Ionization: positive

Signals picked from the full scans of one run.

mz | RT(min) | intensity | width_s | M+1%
140.992 | 6.74 | 8.4e1 | 25 | -
141.957 | 6.79 | 7.7e1 | 12 | -
139.985 | 6.81 | 6.7e1 | 10 | -
633.244 | 6.83 | 5.9e1 | 3 | 33
186.970 | 6.91 | 7.6e1 | 4 | -
141.955 | 6.93 | 6.2e1 | 12 | -
125.963 | 6.95 | 6.1e1 | 11 | -
140.991 | 6.96 | 8.2e1 | 4 | -
138.976 | 6.99 | 1.3e2 | 153 | -
186.973 | 7.01 | 8.3e1 | 5 | 18
579.147 | 7.04 | 8.6e1 | 4 | 39
321.195 | 7.04 | 6.8e1 | 5 | -
321.201 | 7.05 | 7.7e1 | 5 | -
339.206 | 7.05 | 7.2e1 | 3 | 27
178.986 | 7.05 | 5.6e1 | 52 | -
600.281 | 7.17 | 7.2e1 | 5 | -
186.975 | 7.17 | 6.1e1 | 6 | 18
154.964 | 7.18 | 7.5e1 | 55 | -
140.992 | 7.20 | 8.2e1 | 17 | -
209.113 | 7.21 | 6.5e1 | 5 | 17
186.972 | 7.28 | 7.4e1 | 3 | -
226.176 | 7.31 | 6.1e1 | 5 | -
322.984 | 7.32 | 8.5e1 | 6 | -
435.108 | 7.33 | 8.6e1 | 6 | -
140.988 | 7.39 | 1.0e2 | 8 | -
147.931 | 7.41 | 9.4e1 | 77 | -
184.982 | 7.42 | 1.4e2 | 518 | 10
125.963 | 7.45 | 6.4e1 | 75 | -
141.955 | 7.47 | 6.0e1 | 8 | -
322.000 | 7.52 | 7.6e1 | 5 | -
325.978 | 7.52 | 6.5e1 | 4 | -
390.970 | 7.52 | 5.6e1 | 5 | -
327.972 | 7.53 | 7.0e1 | 6 | -
177.052 | 7.53 | 6.5e1 | 24 | -
846.316 | 7.59 | 9.9e1 | 8 | 85
139.985 | 7.59 | 7.8e1 | 70 | -
227.121 | 7.59 | 7.4e1 | 5 | -
186.975 | 7.60 | 6.9e1 | 11 | -
178.987 | 7.60 | 5.8e1 | 72 | -
140.951 | 7.65 | 1.0e2 | 7 | -
